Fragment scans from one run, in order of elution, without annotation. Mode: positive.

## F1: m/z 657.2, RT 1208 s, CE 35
ion at 333.1, 999; ion at 495.0, 71; ion at 318.1, 50

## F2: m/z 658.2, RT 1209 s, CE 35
ion at 334.1, 999; ion at 333.1, 793; ion at 496.0, 139; ion at 318.1, 45; ion at 319.1, 43; ion at 494.9, 39; ion at 478.0, 36

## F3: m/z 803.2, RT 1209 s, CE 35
ion at 347.1, 999; ion at 332.1, 176; ion at 389.2, 141; ion at 670.8, 120; ion at 508.9, 102; ion at 641.2, 101; ion at 479.2, 66; ion at 729.5, 37; ion at 640.6, 20

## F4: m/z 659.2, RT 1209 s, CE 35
ion at 333.1, 999; ion at 335.1, 943; ion at 334.1, 815; ion at 497.2, 166; ion at 495.1, 57; ion at 320.2, 51; ion at 376.0, 50; ion at 496.4, 49; ion at 319.2, 39; ion at 318.0, 37; ion at 477.7, 28

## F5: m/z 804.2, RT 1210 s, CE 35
ion at 348.2, 999; ion at 347.2, 964; ion at 332.1, 276; ion at 333.0, 177; ion at 479.2, 175; ion at 389.1, 160; ion at 673.0, 157; ion at 390.0, 154; ion at 670.8, 150; ion at 480.1, 135; ion at 673.7, 120; ion at 794.6, 114; ion at 729.2, 103; ion at 642.1, 87; ion at 786.3, 86; ion at 730.0, 80; ion at 672.0, 79; ion at 418.4, 69

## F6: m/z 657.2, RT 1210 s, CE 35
ion at 333.1, 999; ion at 495.0, 80; ion at 318.1, 45

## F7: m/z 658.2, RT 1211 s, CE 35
ion at 334.1, 999; ion at 333.1, 877; ion at 496.1, 166; ion at 318.0, 58; ion at 319.1, 33; ion at 478.2, 28; ion at 495.3, 27; ion at 376.1, 23

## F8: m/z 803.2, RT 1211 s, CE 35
ion at 347.1, 999; ion at 479.2, 146; ion at 389.1, 124; ion at 332.2, 110; ion at 670.8, 91; ion at 508.9, 81; ion at 331.5, 51; ion at 736.9, 46; ion at 641.2, 46; ion at 693.2, 23; ion at 301.0, 22

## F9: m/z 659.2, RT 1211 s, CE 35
ion at 335.1, 999; ion at 333.1, 893; ion at 334.2, 790; ion at 497.1, 172; ion at 496.1, 78; ion at 318.0, 70; ion at 495.0, 60; ion at 319.1, 48; ion at 320.1, 39; ion at 479.2, 37; ion at 640.8, 24

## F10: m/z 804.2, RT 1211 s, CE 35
ion at 347.1, 999; ion at 348.2, 614; ion at 332.5, 299; ion at 642.1, 298; ion at 729.7, 205; ion at 389.5, 137; ion at 672.7, 134; ion at 480.1, 128; ion at 542.8, 121; ion at 641.4, 119; ion at 640.4, 79; ion at 628.2, 73; ion at 671.1, 71; ion at 730.6, 71; ion at 538.4, 66; ion at 316.6, 62; ion at 734.6, 62; ion at 479.0, 61

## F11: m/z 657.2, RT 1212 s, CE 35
ion at 333.1, 999; ion at 494.9, 81; ion at 318.1, 54

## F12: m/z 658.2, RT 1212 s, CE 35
ion at 334.1, 999; ion at 333.1, 924; ion at 496.0, 108; ion at 495.2, 69; ion at 319.0, 56; ion at 318.0, 49; ion at 478.1, 32

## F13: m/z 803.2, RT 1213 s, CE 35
ion at 347.0, 999; ion at 479.3, 139; ion at 670.9, 133; ion at 641.1, 132; ion at 729.3, 129; ion at 332.1, 110; ion at 737.0, 73; ion at 389.1, 57; ion at 509.0, 44; ion at 627.2, 41; ion at 681.3, 38; ion at 786.2, 36; ion at 672.8, 35; ion at 482.5, 31; ion at 569.6, 28; ion at 715.1, 26; ion at 491.2, 23; ion at 658.9, 22

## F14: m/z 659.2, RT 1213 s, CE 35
ion at 333.1, 999; ion at 335.1, 931; ion at 334.1, 780; ion at 497.2, 139; ion at 496.5, 80; ion at 640.9, 68; ion at 320.1, 45; ion at 319.1, 36; ion at 479.2, 34; ion at 495.2, 28; ion at 318.1, 25

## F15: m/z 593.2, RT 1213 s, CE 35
ion at 381.3, 999; ion at 577.8, 705; ion at 421.5, 409; ion at 326.2, 356; ion at 495.2, 284; ion at 337.4, 283; ion at 502.1, 268; ion at 325.2, 260; ion at 486.1, 253; ion at 251.0, 248; ion at 504.9, 233; ion at 506.8, 213; ion at 476.2, 194; ion at 355.3, 190; ion at 447.3, 186; ion at 518.7, 184; ion at 345.3, 137; ion at 487.8, 132

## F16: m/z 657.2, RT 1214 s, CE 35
ion at 333.1, 999; ion at 495.0, 69; ion at 318.2, 51

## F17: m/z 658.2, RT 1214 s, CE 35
ion at 334.1, 999; ion at 333.1, 882; ion at 496.0, 152; ion at 319.1, 55; ion at 318.0, 51; ion at 495.0, 49; ion at 478.1, 34

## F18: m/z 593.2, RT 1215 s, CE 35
ion at 503.2, 999; ion at 381.1, 430; ion at 569.0, 382; ion at 469.6, 299; ion at 511.8, 262; ion at 547.8, 257; ion at 430.4, 251; ion at 414.0, 247; ion at 575.0, 222; ion at 345.0, 180; ion at 419.3, 163; ion at 548.5, 137; ion at 399.3, 125; ion at 412.9, 112; ion at 395.3, 104; ion at 449.2, 87; ion at 415.4, 80; ion at 195.5, 80

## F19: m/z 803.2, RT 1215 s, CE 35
ion at 347.2, 999; ion at 332.1, 163; ion at 729.2, 147; ion at 479.2, 113; ion at 508.8, 113; ion at 670.8, 107; ion at 770.9, 87; ion at 331.0, 82; ion at 737.2, 76; ion at 389.2, 69; ion at 785.8, 61; ion at 680.2, 54; ion at 641.1, 43; ion at 722.6, 43; ion at 673.3, 42; ion at 697.1, 37; ion at 591.4, 37; ion at 776.8, 37

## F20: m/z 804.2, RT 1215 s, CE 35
ion at 729.6, 999; ion at 348.2, 817; ion at 347.2, 639; ion at 673.0, 577; ion at 756.5, 296; ion at 764.3, 290; ion at 748.0, 267; ion at 792.7, 260; ion at 509.9, 230; ion at 777.1, 223; ion at 333.1, 208; ion at 786.4, 199; ion at 641.9, 194; ion at 781.6, 187; ion at 659.2, 173; ion at 628.1, 167; ion at 492.0, 155; ion at 716.0, 150

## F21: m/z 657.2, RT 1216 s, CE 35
ion at 333.1, 999; ion at 494.9, 85; ion at 318.1, 56

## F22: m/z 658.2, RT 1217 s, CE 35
ion at 334.2, 999; ion at 333.1, 744; ion at 496.1, 116; ion at 495.0, 38; ion at 319.1, 30

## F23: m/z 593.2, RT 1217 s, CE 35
ion at 381.2, 999; ion at 575.3, 887; ion at 516.7, 747; ion at 535.9, 607; ion at 514.0, 466; ion at 487.2, 365; ion at 471.6, 300; ion at 384.5, 246; ion at 555.6, 240; ion at 429.3, 198; ion at 389.2, 179; ion at 395.5, 178; ion at 337.3, 160; ion at 562.9, 160; ion at 431.3, 156; ion at 329.2, 152; ion at 444.2, 145; ion at 345.4, 136

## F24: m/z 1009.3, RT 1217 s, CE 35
ion at 973.4, 999; ion at 871.7, 621; ion at 801.6, 408; ion at 991.7, 311; ion at 552.2, 293; ion at 803.4, 266; ion at 847.2, 170; ion at 546.2, 37

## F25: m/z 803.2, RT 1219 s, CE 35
ion at 347.0, 999; ion at 729.3, 227; ion at 586.0, 182; ion at 509.4, 168; ion at 574.7, 151; ion at 379.3, 141; ion at 507.0, 126; ion at 671.2, 100; ion at 785.3, 99; ion at 670.5, 83; ion at 731.4, 80; ion at 331.1, 72; ion at 664.6, 67; ion at 494.3, 66; ion at 672.9, 65; ion at 755.2, 63; ion at 767.4, 60; ion at 780.9, 53

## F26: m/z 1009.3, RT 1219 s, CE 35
ion at 685.1, 999; ion at 919.0, 756; ion at 803.2, 655; ion at 991.4, 524; ion at 936.8, 303; ion at 680.4, 288; ion at 973.2, 142

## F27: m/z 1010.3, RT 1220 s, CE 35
ion at 941.5, 999; ion at 977.6, 962; ion at 686.2, 639; ion at 996.5, 519; ion at 846.9, 428; ion at 785.3, 379; ion at 981.0, 373; ion at 524.5, 356; ion at 984.2, 297; ion at 965.5, 268; ion at 430.5, 253; ion at 618.4, 195; ion at 848.2, 147; ion at 834.2, 122

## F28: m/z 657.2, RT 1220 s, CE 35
ion at 333.1, 999; ion at 495.1, 88; ion at 318.1, 46

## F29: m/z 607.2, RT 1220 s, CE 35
ion at 395.2, 999; ion at 363.3, 85; ion at 396.3, 52; ion at 575.3, 35; ion at 348.3, 34; ion at 589.0, 29; ion at 526.0, 28

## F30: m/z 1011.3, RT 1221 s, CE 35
ion at 831.2, 999; ion at 931.8, 908; ion at 879.4, 819; ion at 763.0, 692; ion at 993.1, 682; ion at 348.1, 440; ion at 389.3, 403; ion at 717.1, 315; ion at 493.2, 161

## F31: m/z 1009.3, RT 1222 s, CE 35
ion at 986.9, 999; ion at 972.6, 853; ion at 766.8, 805; ion at 538.2, 758; ion at 893.1, 407; ion at 991.0, 175; ion at 919.9, 155; ion at 536.3, 143

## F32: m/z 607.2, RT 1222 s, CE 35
ion at 395.2, 999; ion at 363.2, 96; ion at 575.3, 35; ion at 396.1, 31; ion at 589.2, 24

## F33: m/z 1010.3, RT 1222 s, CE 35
ion at 918.4, 999; ion at 437.8, 404; ion at 835.5, 397; ion at 879.1, 355; ion at 576.8, 292; ion at 485.1, 128; ion at 667.3, 113; ion at 472.0, 99; ion at 861.0, 85

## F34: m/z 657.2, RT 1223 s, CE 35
ion at 333.2, 999; ion at 494.9, 93; ion at 318.1, 71; ion at 481.0, 40

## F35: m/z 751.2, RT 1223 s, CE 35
ion at 325.1, 999; ion at 559.2, 899; ion at 323.3, 748; ion at 311.1, 569; ion at 732.8, 488; ion at 523.0, 327; ion at 541.1, 322; ion at 377.0, 218; ion at 291.0, 204; ion at 416.6, 185; ion at 419.1, 183; ion at 321.2, 162; ion at 577.4, 155; ion at 365.0, 131; ion at 733.6, 128; ion at 383.5, 125; ion at 279.2, 111; ion at 335.3, 101

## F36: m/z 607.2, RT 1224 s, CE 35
ion at 395.3, 999; ion at 363.2, 78; ion at 575.3, 36; ion at 265.2, 21; ion at 553.4, 20

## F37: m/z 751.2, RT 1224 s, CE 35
ion at 559.0, 999; ion at 325.0, 599; ion at 323.1, 561; ion at 541.1, 274; ion at 522.9, 238; ion at 733.3, 195; ion at 505.3, 188; ion at 311.2, 186; ion at 291.2, 153; ion at 624.4, 123; ion at 367.0, 100; ion at 312.8, 97; ion at 401.3, 88; ion at 735.7, 82; ion at 662.4, 79; ion at 523.5, 75; ion at 335.3, 73; ion at 379.4, 70

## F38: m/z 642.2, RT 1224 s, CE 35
ion at 606.8, 999; ion at 624.2, 947; ion at 379.2, 657; ion at 558.7, 498; ion at 194.9, 254; ion at 429.3, 222; ion at 448.5, 210; ion at 523.0, 196; ion at 475.2, 191; ion at 287.4, 183; ion at 430.3, 159; ion at 436.0, 145; ion at 417.2, 126; ion at 191.3, 121; ion at 229.2, 110; ion at 351.4, 104; ion at 233.2, 99; ion at 322.2, 98

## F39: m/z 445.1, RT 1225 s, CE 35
ion at 177.2, 999; ion at 353.0, 898; ion at 269.1, 416; ion at 426.9, 384; ion at 335.1, 198; ion at 268.4, 111; ion at 403.5, 55; ion at 145.0, 45; ion at 348.3, 37; ion at 409.3, 26; ion at 324.1, 25; ion at 417.4, 21; ion at 325.2, 21

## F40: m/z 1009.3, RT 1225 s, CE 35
ion at 907.1, 999; ion at 498.5, 556; ion at 472.6, 533

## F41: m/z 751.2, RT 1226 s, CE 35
ion at 559.1, 999; ion at 323.2, 608; ion at 325.2, 407; ion at 311.2, 404; ion at 522.9, 308; ion at 505.0, 266; ion at 541.0, 180; ion at 335.2, 171; ion at 367.1, 151; ion at 733.5, 142; ion at 589.1, 128; ion at 359.2, 118; ion at 291.2, 116; ion at 341.0, 111; ion at 738.1, 107; ion at 327.4, 97; ion at 347.1, 87; ion at 503.1, 84

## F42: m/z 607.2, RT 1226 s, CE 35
ion at 395.2, 999; ion at 363.3, 89; ion at 575.1, 30; ion at 396.4, 29

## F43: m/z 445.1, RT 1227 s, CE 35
ion at 177.2, 999; ion at 353.1, 841; ion at 426.9, 400; ion at 269.1, 266; ion at 335.1, 161; ion at 426.3, 125; ion at 268.4, 123; ion at 436.2, 103; ion at 145.2, 74; ion at 409.3, 32; ion at 283.0, 32; ion at 266.5, 23; ion at 314.1, 20

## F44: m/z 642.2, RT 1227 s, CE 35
ion at 624.3, 999; ion at 614.3, 642; ion at 430.2, 547; ion at 606.8, 370; ion at 379.0, 332; ion at 558.5, 199; ion at 592.2, 185; ion at 605.8, 172; ion at 445.4, 150; ion at 561.1, 147; ion at 466.1, 134; ion at 557.7, 130; ion at 571.3, 129; ion at 610.4, 115; ion at 597.6, 114; ion at 351.1, 111; ion at 403.0, 90; ion at 339.0, 89

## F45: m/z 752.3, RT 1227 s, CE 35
ion at 560.2, 999; ion at 326.2, 858; ion at 324.4, 849; ion at 559.0, 676; ion at 323.1, 493; ion at 325.4, 493; ion at 312.1, 432; ion at 366.1, 406; ion at 505.2, 398; ion at 728.0, 397; ion at 524.1, 370; ion at 523.3, 295; ion at 377.2, 292; ion at 311.0, 283; ion at 506.0, 252; ion at 742.4, 225; ion at 541.9, 208; ion at 661.7, 195

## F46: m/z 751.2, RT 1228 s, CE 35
ion at 559.0, 999; ion at 323.2, 639; ion at 311.3, 551; ion at 401.1, 452; ion at 325.3, 431; ion at 541.2, 419; ion at 523.0, 318; ion at 291.2, 283; ion at 575.2, 195; ion at 505.1, 177; ion at 603.2, 171; ion at 718.5, 164; ion at 377.1, 162; ion at 361.3, 143; ion at 327.2, 142; ion at 419.1, 135; ion at 589.1, 131; ion at 349.0, 122

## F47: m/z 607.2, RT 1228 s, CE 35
ion at 395.2, 999; ion at 363.3, 93; ion at 396.2, 53; ion at 365.4, 30; ion at 575.3, 22; ion at 227.3, 22

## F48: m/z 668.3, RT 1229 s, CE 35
ion at 632.9, 999; ion at 650.5, 626; ion at 406.8, 462; ion at 389.0, 320; ion at 191.3, 275; ion at 457.0, 263; ion at 649.8, 254; ion at 424.7, 240; ion at 439.0, 182; ion at 209.5, 155; ion at 444.1, 153; ion at 231.2, 140; ion at 651.4, 124; ion at 509.4, 108; ion at 442.1, 103; ion at 421.2, 96; ion at 510.3, 94; ion at 475.2, 91

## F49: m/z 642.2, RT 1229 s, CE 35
ion at 614.1, 999; ion at 624.1, 627; ion at 558.8, 334; ion at 606.5, 293; ion at 582.3, 247; ion at 627.1, 235; ion at 430.2, 223; ion at 589.0, 187; ion at 598.0, 181; ion at 480.3, 180; ion at 260.2, 168; ion at 539.1, 165; ion at 557.9, 153; ion at 561.4, 144; ion at 407.3, 143; ion at 610.1, 129; ion at 625.1, 126; ion at 346.1, 125

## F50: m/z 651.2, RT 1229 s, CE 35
ion at 457.3, 999; ion at 619.2, 555; ion at 633.1, 482; ion at 399.2, 431; ion at 503.1, 317; ion at 607.0, 288; ion at 615.2, 244; ion at 424.9, 221; ion at 475.0, 218; ion at 627.6, 165; ion at 471.6, 155; ion at 487.4, 152; ion at 307.1, 149; ion at 355.2, 148; ion at 554.4, 147; ion at 439.4, 138; ion at 587.5, 129; ion at 261.5, 128

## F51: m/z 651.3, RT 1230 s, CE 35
ion at 619.2, 999; ion at 457.2, 737; ion at 633.1, 341; ion at 562.7, 333; ion at 633.9, 279; ion at 475.2, 172; ion at 399.3, 167; ion at 615.2, 151; ion at 629.0, 136; ion at 601.1, 102; ion at 439.3, 99; ion at 563.6, 98; ion at 607.1, 97; ion at 570.1, 94; ion at 575.4, 76; ion at 407.3, 71; ion at 597.2, 71; ion at 443.2, 70

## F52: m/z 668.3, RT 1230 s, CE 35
ion at 632.9, 999; ion at 650.2, 639; ion at 406.8, 569; ion at 191.2, 399; ion at 230.9, 315; ion at 388.9, 286; ion at 209.1, 283; ion at 457.1, 266; ion at 438.9, 255; ion at 649.1, 253; ion at 615.0, 249; ion at 248.9, 207; ion at 424.8, 197; ion at 632.3, 177; ion at 378.3, 165; ion at 508.5, 164; ion at 509.2, 154; ion at 302.9, 149

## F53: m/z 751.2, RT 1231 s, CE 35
ion at 325.2, 999; ion at 559.2, 966; ion at 733.3, 519; ion at 323.1, 509; ion at 419.2, 421; ion at 311.0, 345; ion at 262.4, 261; ion at 291.3, 250; ion at 571.1, 247; ion at 737.6, 226; ion at 454.6, 222; ion at 251.0, 211; ion at 667.2, 181; ion at 670.2, 180; ion at 455.2, 179; ion at 505.1, 163; ion at 541.3, 156; ion at 522.9, 154

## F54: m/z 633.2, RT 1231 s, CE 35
ion at 209.3, 999; ion at 623.5, 133; ion at 191.0, 108; ion at 544.2, 106; ion at 615.0, 97; ion at 501.1, 77; ion at 584.1, 76; ion at 526.6, 67; ion at 515.0, 64; ion at 597.4, 60; ion at 610.1, 57; ion at 593.3, 55; ion at 453.4, 52; ion at 427.2, 51; ion at 589.3, 46; ion at 545.4, 44; ion at 601.4, 40; ion at 457.1, 37

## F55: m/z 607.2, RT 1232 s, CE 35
ion at 395.2, 999; ion at 363.2, 68; ion at 396.3, 36; ion at 575.2, 34; ion at 547.3, 22

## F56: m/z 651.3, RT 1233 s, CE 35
ion at 457.1, 999; ion at 619.2, 651; ion at 634.1, 589; ion at 635.4, 496; ion at 521.3, 483; ion at 637.0, 480; ion at 425.1, 464; ion at 628.0, 390; ion at 612.6, 376; ion at 601.1, 296; ion at 448.2, 267; ion at 485.2, 250; ion at 615.2, 249; ion at 475.1, 228; ion at 587.4, 217; ion at 633.0, 209; ion at 585.3, 191; ion at 308.2, 184

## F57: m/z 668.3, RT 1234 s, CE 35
ion at 632.9, 999; ion at 650.2, 784; ion at 438.9, 507; ion at 407.1, 370; ion at 191.1, 320; ion at 456.9, 304; ion at 209.3, 274; ion at 389.0, 249; ion at 474.1, 243; ion at 249.1, 168; ion at 615.2, 147; ion at 623.3, 133; ion at 421.0, 132; ion at 509.2, 126; ion at 535.5, 113; ion at 624.4, 110; ion at 510.2, 105; ion at 606.3, 101

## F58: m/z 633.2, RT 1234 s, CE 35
ion at 209.2, 999; ion at 615.1, 428; ion at 597.4, 402; ion at 500.7, 249; ion at 498.9, 183; ion at 191.3, 182; ion at 397.1, 157; ion at 572.8, 155; ion at 336.9, 153; ion at 591.8, 149; ion at 439.2, 142; ion at 609.0, 137; ion at 567.0, 119; ion at 394.9, 105; ion at 469.1, 101; ion at 544.8, 99; ion at 266.7, 93; ion at 485.2, 87

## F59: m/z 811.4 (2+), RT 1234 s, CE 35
ion at 736.8, 999; ion at 680.5, 645; ion at 737.4, 318; ion at 788.4, 202; ion at 1165.5, 200; ion at 722.9, 160; ion at 666.2, 150; ion at 679.8, 133; ion at 794.0, 111; ion at 1164.5, 91; ion at 1066.5, 85; ion at 1222.5, 84; ion at 1166.6, 59; ion at 1065.5, 54; ion at 727.8, 44; ion at 728.6, 42; ion at 1221.5, 40; ion at 793.2, 38

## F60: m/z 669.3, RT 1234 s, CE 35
ion at 507.1, 999; ion at 331.1, 293; ion at 651.2, 248; ion at 633.5, 94; ion at 407.0, 88; ion at 493.0, 83; ion at 439.9, 77; ion at 209.1, 52; ion at 616.2, 52; ion at 639.6, 50; ion at 597.4, 47; ion at 456.7, 46; ion at 317.3, 42; ion at 407.9, 40; ion at 607.3, 38; ion at 286.0, 36; ion at 537.1, 33; ion at 389.9, 33

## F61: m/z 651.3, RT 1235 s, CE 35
ion at 633.0, 999; ion at 607.1, 773; ion at 457.2, 739; ion at 615.2, 514; ion at 619.2, 465; ion at 518.9, 458; ion at 610.3, 427; ion at 407.2, 393; ion at 620.3, 380; ion at 475.0, 356; ion at 585.0, 343; ion at 280.2, 280; ion at 601.2, 270; ion at 403.4, 250; ion at 283.4, 247; ion at 535.1, 228; ion at 420.0, 222; ion at 486.2, 219

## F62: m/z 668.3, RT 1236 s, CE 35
ion at 632.9, 999; ion at 650.4, 667; ion at 586.7, 374; ion at 407.1, 341; ion at 230.7, 299; ion at 504.2, 238; ion at 607.2, 237; ion at 388.9, 223; ion at 610.4, 214; ion at 457.2, 205; ion at 424.8, 205; ion at 209.1, 189; ion at 614.1, 188; ion at 596.3, 175; ion at 519.8, 164; ion at 615.4, 163; ion at 303.1, 152; ion at 481.2, 150

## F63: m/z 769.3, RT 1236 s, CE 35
ion at 751.2, 999; ion at 752.8, 772; ion at 607.2, 627; ion at 688.1, 589; ion at 703.1, 464; ion at 587.3, 348; ion at 520.9, 325; ion at 653.9, 250; ion at 628.4, 246; ion at 393.4, 246; ion at 383.3, 234; ion at 673.1, 174; ion at 530.8, 173; ion at 680.8, 170; ion at 742.7, 169; ion at 725.3, 154; ion at 392.5, 139; ion at 695.8, 125

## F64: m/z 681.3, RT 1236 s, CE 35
ion at 526.2, 999; ion at 448.7, 742; ion at 599.8, 519; ion at 663.1, 487; ion at 650.4, 477; ion at 371.0, 453; ion at 534.3, 322; ion at 456.2, 302; ion at 623.7, 292; ion at 426.9, 279; ion at 317.3, 275; ion at 551.8, 269; ion at 635.6, 266; ion at 408.2, 251; ion at 507.4, 232; ion at 401.4, 218; ion at 621.4, 205; ion at 645.4, 174

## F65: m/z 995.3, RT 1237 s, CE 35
ion at 963.9, 999; ion at 798.2, 643; ion at 581.7, 469; ion at 698.8, 231; ion at 498.2, 164; ion at 424.2, 150; ion at 833.3, 127; ion at 689.3, 125; ion at 812.4, 75

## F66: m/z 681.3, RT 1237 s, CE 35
ion at 641.4, 999; ion at 663.4, 619; ion at 600.2, 565; ion at 514.3, 469; ion at 308.1, 421; ion at 626.4, 319; ion at 438.8, 272; ion at 589.3, 267; ion at 399.4, 265; ion at 510.2, 260; ion at 623.3, 258; ion at 353.1, 230; ion at 461.7, 227; ion at 505.3, 226; ion at 664.1, 226; ion at 495.4, 193; ion at 577.5, 173; ion at 374.0, 171

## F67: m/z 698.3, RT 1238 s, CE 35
ion at 518.8, 999; ion at 343.0, 954; ion at 518.2, 634; ion at 501.0, 588; ion at 680.4, 328; ion at 325.1, 323; ion at 662.4, 232; ion at 333.2, 135; ion at 250.7, 131; ion at 565.2, 114; ion at 679.4, 108; ion at 233.3, 104; ion at 412.5, 104; ion at 483.0, 101; ion at 379.5, 100; ion at 360.5, 92; ion at 494.3, 89; ion at 232.6, 87

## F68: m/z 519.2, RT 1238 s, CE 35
ion at 343.2, 999; ion at 325.1, 409; ion at 501.2, 341; ion at 251.1, 161; ion at 307.2, 90; ion at 465.1, 70; ion at 367.1, 54; ion at 233.2, 54; ion at 209.1, 51; ion at 427.1, 42; ion at 269.1, 42; ion at 483.1, 39; ion at 447.3, 33; ion at 475.6, 33; ion at 475.0, 32; ion at 293.1, 30; ion at 486.5, 30; ion at 207.1, 29

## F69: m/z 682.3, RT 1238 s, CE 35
ion at 344.2, 999; ion at 336.8, 959; ion at 606.7, 845; ion at 468.2, 827; ion at 414.3, 753; ion at 664.1, 730; ion at 576.7, 616; ion at 473.1, 602; ion at 578.1, 448; ion at 498.0, 437; ion at 600.6, 407; ion at 659.4, 375; ion at 627.6, 365; ion at 298.8, 362; ion at 621.7, 339; ion at 626.0, 330; ion at 495.1, 307; ion at 229.0, 293

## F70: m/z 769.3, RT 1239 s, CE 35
ion at 447.1, 999; ion at 681.1, 579; ion at 693.1, 541; ion at 528.2, 475; ion at 543.1, 428; ion at 636.9, 354; ion at 663.0, 354; ion at 348.4, 341; ion at 675.3, 323; ion at 335.3, 263; ion at 751.2, 256; ion at 715.1, 227; ion at 592.8, 196; ion at 666.3, 188; ion at 395.1, 180; ion at 603.5, 173; ion at 491.3, 167; ion at 607.6, 154

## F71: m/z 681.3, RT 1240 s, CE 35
ion at 359.9, 999; ion at 637.2, 766; ion at 264.9, 642; ion at 233.1, 585; ion at 667.5, 450; ion at 572.9, 449; ion at 348.6, 336; ion at 335.2, 331; ion at 413.0, 301; ion at 548.9, 293; ion at 526.2, 286; ion at 623.5, 283; ion at 663.3, 276; ion at 607.4, 258; ion at 666.9, 221; ion at 655.1, 219; ion at 624.7, 213; ion at 560.4, 186

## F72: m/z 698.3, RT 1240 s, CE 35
ion at 518.7, 999; ion at 501.0, 521; ion at 342.8, 410; ion at 325.2, 336; ion at 517.9, 306; ion at 584.2, 100; ion at 519.4, 83; ion at 516.2, 76; ion at 683.5, 71; ion at 372.2, 61; ion at 412.6, 56; ion at 679.9, 54; ion at 609.9, 51; ion at 388.2, 51; ion at 663.2, 50; ion at 483.1, 45; ion at 379.3, 42; ion at 465.3, 37

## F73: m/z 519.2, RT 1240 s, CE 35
ion at 343.2, 999; ion at 325.1, 555; ion at 501.1, 338; ion at 251.2, 124; ion at 307.2, 99; ion at 483.1, 94; ion at 367.3, 90; ion at 209.4, 83; ion at 233.1, 81; ion at 324.5, 70; ion at 215.2, 53; ion at 344.3, 52; ion at 269.1, 52; ion at 460.8, 49; ion at 349.3, 34; ion at 430.9, 30; ion at 510.2, 27; ion at 353.1, 24

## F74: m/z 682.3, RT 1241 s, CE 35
ion at 663.8, 999; ion at 661.4, 878; ion at 664.5, 535; ion at 376.8, 528; ion at 337.0, 478; ion at 415.2, 478; ion at 608.4, 292; ion at 679.8, 285; ion at 572.8, 281; ion at 562.1, 281; ion at 309.1, 275; ion at 344.1, 272; ion at 652.1, 251; ion at 654.9, 251; ion at 468.2, 237; ion at 563.2, 226; ion at 551.3, 221; ion at 517.2, 206

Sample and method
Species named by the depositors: Spinacia oleracea
Instrument: LTQ-FT (Thermo Fisher Scientific)
Sample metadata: tissue: leaf; organism: Spinacia oleracea; cultivar: Wasesaradaakari
Title: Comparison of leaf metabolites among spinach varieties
